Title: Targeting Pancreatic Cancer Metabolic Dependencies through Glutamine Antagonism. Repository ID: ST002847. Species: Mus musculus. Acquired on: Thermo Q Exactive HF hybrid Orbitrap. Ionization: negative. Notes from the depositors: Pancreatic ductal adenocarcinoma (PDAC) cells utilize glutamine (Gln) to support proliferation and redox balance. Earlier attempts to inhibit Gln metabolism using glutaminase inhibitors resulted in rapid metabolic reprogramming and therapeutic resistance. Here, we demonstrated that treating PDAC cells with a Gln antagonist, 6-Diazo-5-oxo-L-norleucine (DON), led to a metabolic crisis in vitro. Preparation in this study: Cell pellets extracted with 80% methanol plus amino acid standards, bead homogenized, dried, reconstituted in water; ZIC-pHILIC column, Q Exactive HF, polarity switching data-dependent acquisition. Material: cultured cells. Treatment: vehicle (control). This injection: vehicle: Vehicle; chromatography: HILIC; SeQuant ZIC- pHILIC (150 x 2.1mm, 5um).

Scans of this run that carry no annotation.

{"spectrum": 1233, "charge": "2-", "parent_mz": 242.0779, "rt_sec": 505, "ms2": [[77.9985,27],[78.0111,61],[78.0188,19],[78.0240,54],[78.0341,59],[78.0401,27],[109.0397,100],[110.3641,26],[121.8642,20],[121.8796,20],[121.8887,69],[121.9032,19],[121.9140,78],[121.9347,68],[121.9442,25],[121.9535,23],[213.2425,37],[242.0775,24]]}

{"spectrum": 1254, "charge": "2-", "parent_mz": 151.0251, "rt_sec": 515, "ms2": [[77.9909,1],[78.0032,2],[78.0098,2],[78.0154,3],[78.0309,1],[78.0364,5],[78.0452,2],[108.0193,32],[121.8667,2],[121.8889,5],[121.9129,6],[121.9296,3],[121.9405,2],[121.9578,2],[126.0300,4],[128.6855,1],[128.6973,1],[151.0254,100]]}

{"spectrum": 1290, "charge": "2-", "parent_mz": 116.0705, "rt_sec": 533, "ms2": [[78.0025,16],[78.0149,32],[78.0215,17],[78.0266,22],[78.0356,46],[78.0455,29],[110.3232,13],[110.3536,13],[110.3702,11],[116.0708,100],[121.8671,22],[121.8903,56],[121.9140,61],[121.9325,49],[121.9424,12],[121.9519,12],[121.9606,15],[128.7334,11]]}

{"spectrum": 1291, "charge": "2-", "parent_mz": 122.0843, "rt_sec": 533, "ms2": [[54.6465,10],[59.7754,12],[68.3932,10],[77.9674,13],[78.0026,13],[78.0090,18],[78.0143,47],[78.0200,19],[78.0254,41],[78.0338,57],[78.0393,17],[78.0475,30],[95.4629,17],[110.1265,19],[110.1342,27],[122.0846,100],[128.4596,18]]}

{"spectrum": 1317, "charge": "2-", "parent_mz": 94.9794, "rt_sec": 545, "ms2": [[76.9690,100],[78.0387,3],[94.9796,58]]}

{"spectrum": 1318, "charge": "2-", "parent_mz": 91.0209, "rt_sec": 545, "ms2": [[59.9662,14],[67.0089,3],[68.4596,2],[74.9897,76],[75.9610,6],[78.0023,4],[78.0091,3],[78.0136,11],[78.0255,12],[78.0311,7],[78.0353,4],[78.0405,8],[78.0494,5],[91.0207,7],[93.0003,100],[93.7638,3],[95.4460,4],[95.4531,4]]}

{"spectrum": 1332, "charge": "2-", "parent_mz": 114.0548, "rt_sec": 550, "ms2": [[78.0022,10],[78.0135,31],[78.0178,10],[78.0248,25],[78.0325,18],[78.0383,18],[78.0419,10],[78.0464,13],[110.4188,8],[110.4359,9],[114.0551,100],[121.8724,11],[121.8832,14],[121.8948,28],[121.9046,13],[121.9165,31],[121.9328,30],[121.9496,8]]}

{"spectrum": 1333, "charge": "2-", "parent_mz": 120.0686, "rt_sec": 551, "ms2": [[78.0009,18],[78.0118,33],[78.0171,15],[78.0231,26],[78.0289,26],[78.0376,27],[78.0423,12],[95.4809,12],[110.1451,10],[110.1534,12],[120.0688,100],[121.8691,14],[121.8915,43],[121.9128,44],[121.9236,30],[121.9405,17],[121.9566,13],[128.4798,15]]}

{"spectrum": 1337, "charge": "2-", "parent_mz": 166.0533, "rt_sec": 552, "ms2": [[77.9996,1],[78.0041,2],[78.0108,3],[78.0162,2],[78.0227,3],[78.0281,4],[78.0373,5],[78.0429,3],[79.9563,51],[80.9638,2],[93.7579,2],[121.8699,3],[121.8913,6],[121.9144,6],[121.9256,2],[121.9336,5],[121.9453,3],[166.0536,100]]}

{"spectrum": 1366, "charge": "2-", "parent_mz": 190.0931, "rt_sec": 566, "ms2": [[75.0115,15],[78.0027,6],[78.0110,16],[78.0163,7],[78.0247,14],[78.0354,21],[78.0401,6],[78.0458,9],[99.0533,15],[121.8666,7],[121.8929,21],[121.9081,12],[121.9295,12],[121.9401,9],[121.9490,5],[127.0765,26],[172.0696,63],[190.0935,100]]}

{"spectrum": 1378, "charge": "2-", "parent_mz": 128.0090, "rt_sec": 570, "ms2": [[77.9899,20],[78.0006,31],[78.0098,30],[78.0154,50],[78.0250,58],[78.0297,54],[78.0375,54],[78.0421,44],[78.0490,22],[110.4353,18],[121.8448,19],[121.8660,20],[121.8946,55],[121.9132,100],[121.9228,47],[121.9378,75],[121.9468,21],[128.0089,62]]}

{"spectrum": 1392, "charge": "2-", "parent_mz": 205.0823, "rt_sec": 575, "ms2": [[74.0234,16],[78.0001,13],[78.0081,20],[78.0136,12],[78.0217,27],[78.0324,38],[78.0432,16],[78.0478,11],[121.8607,11],[121.8869,36],[121.9018,12],[121.9127,38],[121.9338,36],[121.9540,15],[131.0452,100],[161.0563,44],[205.0831,12],[214.2673,17]]}

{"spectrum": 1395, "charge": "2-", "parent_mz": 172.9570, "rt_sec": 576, "ms2": [[76.9686,4],[78.0009,4],[78.0091,4],[78.0146,6],[78.0230,7],[78.0301,6],[78.0342,7],[78.0412,5],[78.0459,3],[121.8638,2],[121.8805,3],[121.8894,10],[121.9061,4],[121.9179,10],[121.9389,6],[121.9594,2],[154.9466,100],[172.9570,13]]}

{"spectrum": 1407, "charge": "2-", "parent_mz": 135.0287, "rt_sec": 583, "ms2": [[59.0128,11],[75.0077,100],[78.0008,15],[78.0124,43],[78.0238,33],[78.0336,36],[78.0394,12],[78.0481,17],[107.9453,10],[110.2964,13],[110.3062,11],[121.8936,34],[121.9062,24],[121.9169,36],[121.9342,39],[121.9620,12],[128.6487,11],[135.0297,33]]}

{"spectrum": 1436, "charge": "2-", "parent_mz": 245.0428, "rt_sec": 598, "ms2": [[77.9999,3],[78.0106,5],[78.0157,3],[78.0219,5],[78.0272,7],[78.0357,8],[78.0402,3],[78.9580,72],[96.9685,6],[110.4137,4],[121.8689,3],[121.8906,9],[121.9126,11],[121.9234,8],[121.9400,4],[152.9950,60],[171.0060,22],[245.0432,100]]}

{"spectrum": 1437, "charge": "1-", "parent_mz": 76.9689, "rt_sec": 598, "ms2": [[56.0470,1],[59.9663,5],[76.9690,100]]}

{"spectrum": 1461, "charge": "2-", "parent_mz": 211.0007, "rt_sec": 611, "ms2": [[77.9973,5],[78.0023,5],[78.0090,5],[78.0145,10],[78.0272,6],[78.0366,12],[78.0464,5],[78.9579,34],[96.9685,6],[110.0971,5],[120.9685,7],[121.8836,4],[121.8941,9],[121.9075,7],[121.9186,8],[121.9357,12],[211.0011,100],[214.0807,4]]}

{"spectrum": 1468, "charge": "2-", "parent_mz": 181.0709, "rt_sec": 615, "ms2": [[59.0127,40],[71.0128,67],[73.0284,16],[78.0018,14],[78.0145,34],[78.0272,21],[78.0367,34],[78.0472,18],[89.0233,22],[101.0232,49],[121.8683,14],[121.8837,14],[121.8940,35],[121.9081,20],[121.9192,25],[121.9285,11],[121.9389,30],[181.0712,100]]}

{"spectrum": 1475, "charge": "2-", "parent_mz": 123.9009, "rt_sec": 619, "ms2": [[77.9947,6],[77.9995,9],[78.0100,18],[78.0205,14],[78.0292,26],[78.0340,12],[78.0422,12],[78.0466,6],[121.8564,7],[121.8766,7],[121.8856,22],[121.9063,21],[121.9234,33],[121.9326,18],[121.9481,8],[121.9572,7],[123.9010,100],[128.6404,7]]}

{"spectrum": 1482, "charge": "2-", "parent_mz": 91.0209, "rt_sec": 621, "ms2": [[55.4683,3],[59.9662,13],[74.9897,64],[75.9611,7],[76.0349,2],[78.0030,5],[78.0093,8],[78.0152,7],[78.0216,8],[78.0269,9],[78.0361,12],[78.0447,7],[78.0495,3],[91.0210,11],[92.5803,3],[93.0003,100],[93.7586,4],[99.8585,2]]}

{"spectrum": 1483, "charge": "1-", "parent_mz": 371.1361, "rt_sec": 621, "ms2": [[77.9990,3],[78.0120,11],[78.0214,6],[78.0269,4],[78.0329,7],[78.0387,4],[78.0448,4],[121.8693,3],[121.8859,9],[121.9144,12],[121.9368,8],[121.9583,3],[128.1354,4],[189.0573,3],[207.0678,8],[211.1803,8],[355.9380,3],[371.1370,100]]}

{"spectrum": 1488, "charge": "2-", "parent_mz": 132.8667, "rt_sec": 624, "ms2": [[78.0016,5],[78.0096,10],[78.0152,4],[78.0232,10],[78.0344,15],[78.0446,7],[93.7648,3],[95.6146,3],[110.3062,3],[110.3155,4],[121.8461,4],[121.8727,3],[121.8892,15],[121.9044,5],[121.9151,12],[121.9362,12],[121.9565,4],[132.8669,100]]}

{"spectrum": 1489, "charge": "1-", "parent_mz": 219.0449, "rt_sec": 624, "ms2": [[78.0046,29],[78.0132,91],[78.0189,28],[78.0236,81],[78.0289,29],[78.0359,100],[78.0486,30],[121.8690,25],[121.8907,89],[121.8998,28],[121.9087,91],[121.9199,51],[121.9339,94],[121.9586,29],[181.0717,29],[182.2017,36],[214.1398,20],[214.1599,42]]}

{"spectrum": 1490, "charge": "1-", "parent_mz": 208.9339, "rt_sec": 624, "ms2": [[78.0035,33],[78.0099,24],[78.0150,70],[78.0256,58],[78.0311,32],[78.0398,59],[78.0445,25],[78.0487,16],[109.9462,26],[121.8637,19],[121.8731,23],[121.8857,23],[121.8938,77],[121.9165,100],[121.9264,24],[121.9338,29],[121.9441,47],[121.9599,16]]}

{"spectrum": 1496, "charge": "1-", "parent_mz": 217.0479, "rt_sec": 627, "ms2": [[74.0313,14],[78.0030,20],[78.0087,17],[78.0144,40],[78.0255,37],[78.0339,47],[78.0473,18],[121.8722,13],[121.8836,17],[121.8945,35],[121.9056,18],[121.9163,48],[121.9342,49],[121.9587,11],[128.9900,14],[181.0709,100],[182.8170,13],[217.0479,16]]}

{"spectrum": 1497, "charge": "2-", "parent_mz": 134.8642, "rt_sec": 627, "ms2": [[75.0075,5],[78.0101,3],[78.0154,5],[78.0224,5],[78.0272,4],[78.0318,3],[78.0373,7],[78.0467,3],[110.3500,4],[110.3579,3],[121.8698,3],[121.8942,9],[121.9065,5],[121.9178,8],[121.9346,11],[121.9550,2],[128.7157,3],[134.8644,100]]}

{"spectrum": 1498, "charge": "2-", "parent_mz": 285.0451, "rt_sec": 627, "ms2": [[78.0114,19],[78.0246,8],[78.0311,7],[78.0364,11],[78.0412,10],[78.0474,7],[121.8662,6],[121.8826,11],[121.8939,9],[121.9108,22],[121.9329,19],[121.9554,8],[205.0167,8],[212.3872,7],[223.0282,14],[249.0244,100],[267.0352,44],[285.0448,18]]}

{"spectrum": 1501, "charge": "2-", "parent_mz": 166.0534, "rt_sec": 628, "ms2": [[78.0022,4],[78.0063,4],[78.0106,4],[78.0188,6],[78.0237,7],[78.0300,10],[78.0341,4],[78.0402,9],[79.9563,57],[121.8694,4],[121.8857,4],[121.8955,6],[121.9033,6],[121.9109,10],[121.9238,11],[121.9319,4],[121.9441,8],[166.0536,100]]}

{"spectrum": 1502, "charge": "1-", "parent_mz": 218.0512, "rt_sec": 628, "ms2": [[78.0020,36],[78.0077,32],[78.0116,65],[78.0173,63],[78.0263,54],[78.0306,64],[78.0383,51],[78.0432,57],[78.0495,29],[110.1375,42],[121.8918,100],[121.9014,54],[121.9091,72],[121.9193,58],[121.9318,78],[121.9425,27],[121.9548,30],[213.8621,42]]}

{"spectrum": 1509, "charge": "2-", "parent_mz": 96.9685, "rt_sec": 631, "ms2": [[73.9877,3],[77.3187,3],[77.9875,3],[77.9922,4],[78.0009,6],[78.0095,6],[78.0143,15],[78.0226,5],[78.0291,16],[78.0337,7],[78.0398,12],[78.0492,6],[78.9580,100],[96.9683,10],[110.5165,4],[110.5243,4],[110.5329,5]]}

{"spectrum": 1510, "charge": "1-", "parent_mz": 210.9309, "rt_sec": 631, "ms2": [[78.0047,21],[78.0144,69],[78.0239,38],[78.0296,39],[78.0362,54],[78.0418,24],[78.0438,23],[78.0485,34],[110.0647,19],[110.0730,20],[121.8717,21],[121.8908,61],[121.9015,27],[121.9099,27],[121.9206,100],[121.9337,36],[121.9438,30],[181.9603,21]]}

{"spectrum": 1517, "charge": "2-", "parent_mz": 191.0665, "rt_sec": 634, "ms2": [[74.0236,13],[78.0009,11],[78.0140,28],[78.0253,23],[78.0358,28],[78.0410,10],[78.0459,10],[97.0393,10],[104.0342,14],[110.3630,14],[117.0658,10],[121.8684,10],[121.8925,31],[121.9168,33],[121.9371,30],[131.0453,100],[161.0559,70],[191.0670,45]]}

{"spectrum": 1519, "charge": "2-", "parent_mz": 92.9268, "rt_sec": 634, "ms2": [[73.7069,11],[74.9898,19],[76.9860,11],[78.0060,19],[78.0145,50],[78.0200,28],[78.0285,59],[78.0351,15],[78.0401,48],[78.0457,15],[78.0504,24],[85.5055,10],[87.3941,11],[88.4557,11],[92.9270,100],[94.9970,20],[110.0973,19],[110.1056,22]]}

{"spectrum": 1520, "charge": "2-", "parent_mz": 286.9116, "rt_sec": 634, "ms2": [[78.0007,6],[78.0109,11],[78.0214,5],[78.0294,8],[78.0343,12],[78.0422,6],[78.0471,7],[121.8790,5],[121.8891,14],[121.9095,13],[121.9252,9],[121.9343,13],[121.9500,6],[128.1751,5],[212.3491,7],[214.9138,38],[232.9245,100],[251.0243,6]]}

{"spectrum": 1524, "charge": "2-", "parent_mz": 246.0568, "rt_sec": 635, "ms2": [[78.0164,35],[78.0255,19],[78.0382,32],[78.0441,13],[78.0504,18],[79.9562,32],[110.6409,18],[121.8960,39],[121.9054,13],[121.9141,34],[121.9248,13],[121.9386,36],[121.9498,12],[121.9630,12],[152.4704,12],[166.0538,69],[196.0645,100],[212.8872,24]]}

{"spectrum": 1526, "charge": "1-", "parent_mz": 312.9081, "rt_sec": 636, "ms2": [[77.9926,9],[77.9992,16],[78.0122,25],[78.0251,19],[78.0291,19],[78.0352,27],[78.0448,18],[121.8680,12],[121.8809,10],[121.8929,29],[121.9174,15],[121.9252,32],[121.9378,29],[121.9562,11],[214.9140,29],[258.9215,76],[276.9321,100],[312.9077,9]]}

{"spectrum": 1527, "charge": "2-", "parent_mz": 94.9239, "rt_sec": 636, "ms2": [[76.9690,100],[78.0052,2],[78.0123,3],[78.0181,3],[78.0250,3],[78.0347,3],[78.0506,3],[94.9240,5],[109.9201,2]]}

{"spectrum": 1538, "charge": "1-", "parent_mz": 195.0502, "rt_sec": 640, "ms2": [[59.0127,16],[75.0077,60],[77.9990,9],[78.0037,11],[78.0118,31],[78.0255,26],[78.0362,39],[78.0467,20],[87.0075,10],[121.8911,37],[121.9163,41],[121.9253,10],[121.9371,41],[121.9463,10],[121.9570,14],[129.0189,15],[177.0397,26],[195.0505,100]]}

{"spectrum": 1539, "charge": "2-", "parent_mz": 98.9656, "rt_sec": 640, "ms2": [[77.7941,16],[77.9836,14],[77.9920,14],[78.0054,27],[78.0142,90],[78.0268,78],[78.0321,23],[78.0367,100],[78.0475,49],[86.0864,16],[102.4079,17],[107.5248,14],[109.9746,39],[109.9824,18],[112.3804,14],[112.3903,18]]}

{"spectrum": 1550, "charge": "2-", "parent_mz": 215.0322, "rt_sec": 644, "ms2": [[78.0039,23],[78.0157,59],[78.0220,22],[78.0275,46],[78.0372,64],[78.0458,17],[78.0506,26],[110.4668,15],[110.4811,22],[110.4900,21],[121.8702,17],[121.8931,65],[121.9155,100],[121.9247,23],[121.9325,34],[121.9600,22],[223.0613,13],[223.1230,16]]}

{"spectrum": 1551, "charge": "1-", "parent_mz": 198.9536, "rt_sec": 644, "ms2": [[78.0004,7],[78.0047,7],[78.0108,10],[78.0157,29],[78.0262,32],[78.0340,13],[78.0393,28],[78.0472,9],[78.0515,8],[110.1518,12],[121.8717,9],[121.8934,33],[121.9126,36],[121.9386,38],[121.9631,7],[180.9433,15],[182.0914,8],[198.9542,100]]}

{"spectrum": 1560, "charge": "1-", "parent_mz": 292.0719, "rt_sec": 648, "ms2": [[78.0134,4],[78.0191,2],[78.0257,4],[78.0316,3],[78.0411,3],[78.0505,2],[78.9580,30],[121.8925,5],[121.9174,7],[121.9354,4],[121.9462,2],[152.9951,3],[168.0422,6],[242.0799,100]]}

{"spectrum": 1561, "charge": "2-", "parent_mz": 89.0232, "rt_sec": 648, "ms2": [[65.5971,14],[78.0028,36],[78.0144,85],[78.0267,70],[78.0362,70],[78.0417,25],[78.0467,17],[78.0510,42],[87.2642,17],[89.0235,100],[92.8224,17],[95.5582,15],[106.0600,15]]}

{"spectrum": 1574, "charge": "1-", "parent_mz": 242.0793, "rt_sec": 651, "ms2": [[78.0171,2],[78.0271,2],[78.9580,99],[121.8935,3],[121.9140,4],[121.9393,3],[152.9950,19],[168.0424,59],[171.0055,7],[242.0798,100]]}

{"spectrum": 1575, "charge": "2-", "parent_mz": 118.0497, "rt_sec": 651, "ms2": [[72.0080,34],[74.0237,100],[78.0063,6],[78.0115,6],[78.0157,17],[78.0216,8],[78.0258,12],[78.0313,5],[78.0392,19],[78.0509,7],[110.3230,6],[110.3314,8],[118.0496,11],[121.8997,18],[121.9189,27],[121.9333,7],[121.9441,17],[128.6851,5]]}

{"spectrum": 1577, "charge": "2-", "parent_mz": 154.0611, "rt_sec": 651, "ms2": [[67.0288,5],[72.0079,6],[78.0044,4],[78.0157,8],[78.0270,8],[78.0412,5],[80.0370,7],[81.0446,6],[93.0448,48],[108.0554,5],[110.0713,14],[121.8919,9],[121.9140,10],[121.9248,4],[121.9398,9],[136.0504,9],[137.0346,34],[154.0614,100]]}

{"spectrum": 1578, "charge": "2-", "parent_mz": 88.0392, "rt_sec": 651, "ms2": [[52.1993,7],[67.8273,8],[78.0037,13],[78.0104,15],[78.0144,27],[78.0211,22],[78.0255,21],[78.0312,15],[78.0346,24],[78.0389,39],[78.0480,14],[78.0533,13],[88.0394,100],[93.7611,10],[95.2308,8],[102.0483,7],[105.2233,7],[109.8602,13]]}

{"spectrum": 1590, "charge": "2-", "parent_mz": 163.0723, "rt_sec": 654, "ms2": [[71.0441,2],[72.0334,4],[75.0117,4],[78.0143,4],[78.0286,2],[78.0392,3],[86.0446,4],[87.0523,5],[100.0556,35],[116.0501,2],[116.0636,4],[118.0793,11],[121.8897,3],[121.9164,4],[121.9380,4],[145.0489,28],[145.0619,7],[163.0727,100]]}

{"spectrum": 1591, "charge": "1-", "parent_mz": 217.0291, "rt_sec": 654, "ms2": [[77.9823,19],[77.9875,21],[77.9922,24],[78.0021,29],[78.0068,17],[78.0164,75],[78.0253,68],[78.0327,19],[78.0377,90],[78.0489,49],[92.9671,15],[121.8684,31],[121.8855,30],[121.8961,78],[121.9136,100],[121.9384,93],[121.9598,33],[215.0532,38]]}

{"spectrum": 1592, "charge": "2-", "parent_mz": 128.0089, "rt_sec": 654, "ms2": [[78.0043,46],[78.0132,55],[78.0186,37],[78.0276,71],[78.0303,28],[78.0347,27],[78.0404,70],[78.0464,43],[110.3022,39],[121.8681,34],[121.8773,29],[121.8859,28],[121.8939,100],[121.9128,77],[121.9282,80],[121.9363,77],[121.9496,72],[128.0092,56]]}

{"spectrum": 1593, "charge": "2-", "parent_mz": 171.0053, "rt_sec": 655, "ms2": [[78.0161,4],[78.0248,2],[78.0371,3],[78.0493,2],[78.9580,100],[96.9587,3],[96.9685,5],[121.8992,3],[121.9181,6],[121.9414,5],[171.0075,16]]}

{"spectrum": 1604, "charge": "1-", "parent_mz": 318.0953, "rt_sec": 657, "ms2": [[78.0051,28],[78.0136,46],[78.0193,40],[78.0273,72],[78.0396,78],[78.0510,31],[78.9578,58],[121.8712,29],[121.8808,22],[121.8886,28],[121.8987,65],[121.9156,100],[121.9393,91],[121.9612,23],[171.0058,99],[197.0225,27],[211.8381,34],[211.8613,34]]}

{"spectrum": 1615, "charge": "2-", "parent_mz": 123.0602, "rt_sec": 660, "ms2": [[73.9010,17],[75.0118,32],[77.0274,81],[78.0020,35],[78.0137,97],[78.0183,20],[78.0261,52],[78.0361,100],[78.0455,34],[78.0500,29],[110.3796,18],[110.4019,21],[110.4122,20],[110.4743,17],[123.0605,21],[128.7696,20],[128.7814,20],[134.9683,19]]}

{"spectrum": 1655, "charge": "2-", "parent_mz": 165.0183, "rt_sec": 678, "ms2": [[78.0127,14],[78.0180,9],[78.0240,14],[78.0297,8],[78.0339,9],[78.0387,20],[78.0475,9],[110.2298,10],[121.0285,100],[121.8735,11],[121.8858,6],[121.8960,24],[121.9077,10],[121.9188,32],[121.9358,18],[121.9528,9],[121.9629,8],[165.0187,13]]}

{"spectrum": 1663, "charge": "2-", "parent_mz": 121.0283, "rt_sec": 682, "ms2": [[61.7888,19],[77.9938,20],[78.0027,24],[78.0076,37],[78.0152,85],[78.0241,25],[78.0280,85],[78.0335,22],[78.0393,100],[78.0445,22],[78.0502,38],[78.0727,20],[93.8769,18],[95.6476,22],[107.2191,17],[110.3352,26],[110.3447,23],[121.0289,52]]}

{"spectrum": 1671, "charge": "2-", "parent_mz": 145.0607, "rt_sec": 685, "ms2": [[78.0137,31],[78.0180,85],[78.0245,37],[78.0297,92],[78.0375,57],[78.0431,84],[78.0507,44],[110.1919,43],[121.8754,37],[121.8878,38],[121.8964,85],[121.9092,60],[121.9172,100],[121.9289,30],[121.9350,47],[121.9428,97],[127.0503,57],[145.0611,60]]}

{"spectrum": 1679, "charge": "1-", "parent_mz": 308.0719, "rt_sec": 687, "ms2": [[74.0235,16],[78.0147,32],[78.0274,30],[78.0365,28],[121.8904,17],[121.9014,18],[121.9142,35],[121.9321,21],[121.9439,25],[128.0346,52],[143.0453,100],[162.0021,21],[179.0453,20],[210.0876,24],[254.0783,28],[272.0894,44],[274.0935,14],[308.0741,83]]}

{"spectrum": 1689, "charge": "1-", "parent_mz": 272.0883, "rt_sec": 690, "ms2": [[74.0237,9],[78.0129,8],[78.0185,7],[78.0243,5],[78.0295,6],[78.0384,16],[86.0236,7],[99.0554,12],[121.8922,15],[121.9137,18],[121.9395,15],[128.0344,47],[143.0453,100],[146.0450,7],[179.0461,16],[210.0884,19],[254.0779,14],[272.0890,19]]}

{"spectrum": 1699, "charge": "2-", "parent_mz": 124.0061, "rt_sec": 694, "ms2": [[78.0030,3],[78.0168,5],[78.0247,4],[78.0299,2],[78.0358,4],[78.0415,4],[78.0517,2],[79.9563,100],[110.6535,3],[121.8945,7],[121.9107,3],[121.9218,5],[121.9432,5],[121.9630,3],[124.0064,80]]}

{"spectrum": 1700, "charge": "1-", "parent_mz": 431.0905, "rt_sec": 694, "ms2": [[78.0039,7],[78.0145,15],[78.0258,14],[78.0348,7],[78.0402,17],[78.0486,8],[79.9563,40],[121.8754,6],[121.8960,18],[121.9180,28],[121.9357,13],[121.9462,6],[124.0064,64],[128.0345,12],[143.0456,15],[254.0779,7],[272.0884,11],[306.0765,100]]}
